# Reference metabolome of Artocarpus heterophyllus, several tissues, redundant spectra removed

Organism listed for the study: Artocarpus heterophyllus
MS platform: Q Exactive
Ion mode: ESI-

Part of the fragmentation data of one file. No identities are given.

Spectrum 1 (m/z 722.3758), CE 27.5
{59.0125, 7}
{61.9869, 3}
{71.0126, 7}
{85.0283, 3}
{97.0646, 4}
{101.0231, 4}
{125.0963, 14}
{230.1546, 24}
{272.2031, 3}
{298.1808, 9}
{316.1918, 33}
{338.2474, 4}
{382.2392, 11}
{400.2487, 6}
{418.2602, 9}
{486.2859, 5}
{504.2949, 3}
{722.3754, 100}

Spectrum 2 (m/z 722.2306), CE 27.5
{97.0282, 7}
{109.0284, 30}
{123.0442, 20}
{125.0233, 20}
{137.0234, 11}
{138.0187, 9}
{138.0551, 50}
{149.0235, 6}
{151.0391, 9}
{161.0595, 7}
{165.0185, 5}
{179.0341, 7}
{187.0396, 6}
{203.0710, 15}
{205.0504, 7}
{245.0820, 17}
{289.0719, 100}
{432.1526, 30}

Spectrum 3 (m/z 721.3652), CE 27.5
{59.0125, 14}
{71.0125, 10}
{87.0074, 8}
{96.9589, 100}
{99.0075, 18}
{101.0231, 8}
{125.0963, 7}
{163.1118, 9}
{181.1226, 13}
{199.1333, 21}
{207.1020, 30}
{209.1177, 57}
{225.1127, 51}
{227.1284, 10}
{243.1234, 15}
{689.3387, 85}
{690.3386, 13}
{721.3686, 26}

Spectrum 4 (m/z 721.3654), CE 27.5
{59.0125, 57}
{71.0126, 45}
{85.0284, 11}
{89.0232, 40}
{101.0230, 28}
{108.0206, 19}
{113.0235, 21}
{119.0338, 10}
{125.0233, 19}
{161.0446, 13}
{209.1176, 23}
{215.1284, 42}
{235.0812, 15}
{253.0929, 15}
{263.2013, 79}
{397.1350, 100}
{415.1465, 32}
{428.1499, 30}

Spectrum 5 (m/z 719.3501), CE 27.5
{59.0125, 9}
{61.9870, 5}
{69.0333, 6}
{71.0125, 7}
{83.0490, 6}
{96.9590, 7}
{101.0233, 5}
{163.1121, 5}
{179.1070, 11}
{197.1177, 76}
{198.1215, 4}
{209.1178, 72}
{210.1212, 4}
{227.1279, 5}
{253.0920, 4}
{687.3232, 100}
{688.3263, 16}
{719.3552, 14}

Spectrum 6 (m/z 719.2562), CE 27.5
{59.0125, 7}
{91.0541, 9}
{93.0335, 3}
{109.0284, 15}
{119.0490, 5}
{121.0284, 17}
{135.0441, 100}
{136.0475, 4}
{147.0442, 8}
{159.0449, 4}
{217.1227, 19}
{339.1599, 10}
{445.1352, 3}
{471.1516, 3}
{543.2264, 3}
{633.2568, 3}
{675.2656, 55}
{676.2675, 9}

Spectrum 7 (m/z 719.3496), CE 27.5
{59.0125, 30}
{71.0126, 14}
{83.0490, 10}
{85.0283, 7}
{89.0232, 7}
{96.9588, 16}
{101.0233, 13}
{113.0234, 8}
{163.1121, 6}
{169.1226, 32}
{171.1017, 6}
{197.1177, 55}
{209.1177, 100}
{227.1281, 10}
{253.0924, 8}
{687.3215, 63}
{688.3271, 9}
{719.3526, 53}

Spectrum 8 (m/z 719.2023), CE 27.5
{71.0125, 70}
{87.0078, 62}
{89.0232, 58}
{141.0182, 56}
{177.0218, 42}
{178.1669, 41}
{179.0541, 40}
{186.0355, 45}
{266.7135, 51}
{341.1087, 42}
{377.0846, 100}
{379.9891, 49}
{682.3856, 47}

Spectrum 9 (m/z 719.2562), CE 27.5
{59.0124, 9}
{71.0126, 5}
{73.0283, 4}
{99.0078, 4}
{113.0236, 6}
{119.0492, 81}
{121.0286, 5}
{176.0831, 8}
{179.0703, 6}
{204.0786, 24}
{219.1023, 100}
{220.1055, 6}
{339.1602, 41}
{340.1627, 4}
{413.1447, 4}
{455.1569, 24}
{633.2565, 8}
{675.2660, 20}

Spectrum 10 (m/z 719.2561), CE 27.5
{59.0125, 13}
{61.9870, 6}
{71.0126, 7}
{91.0542, 12}
{109.0284, 30}
{121.0284, 14}
{123.0440, 10}
{135.0442, 100}
{147.0440, 11}
{171.1018, 26}
{209.1181, 7}
{211.1329, 5}
{217.1228, 18}
{329.2334, 18}
{339.1599, 14}
{471.1511, 6}
{675.2654, 41}
{676.2701, 7}

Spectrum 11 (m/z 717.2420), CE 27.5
{59.0125, 100}
{61.9870, 4}
{69.8802, 7}
{496.1385, 14}
{497.1415, 9}
{510.1540, 4}
{511.1595, 7}
{513.1776, 5}
{539.1918, 3}
{544.1587, 6}
{567.1882, 11}
{571.1828, 11}
{572.1855, 3}
{599.2145, 32}
{600.2164, 6}
{657.2205, 16}
{658.2236, 3}
{717.2415, 60}

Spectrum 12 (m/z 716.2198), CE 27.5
{59.0126, 6}
{71.0125, 4}
{75.0075, 9}
{89.0231, 2}
{99.0076, 3}
{101.0232, 2}
{108.0206, 60}
{109.0158, 3}
{113.0234, 3}
{150.0551, 4}
{157.0648, 2}
{171.1018, 2}
{185.0601, 100}
{186.0631, 6}
{336.1242, 15}
{630.2190, 5}
{672.2334, 4}
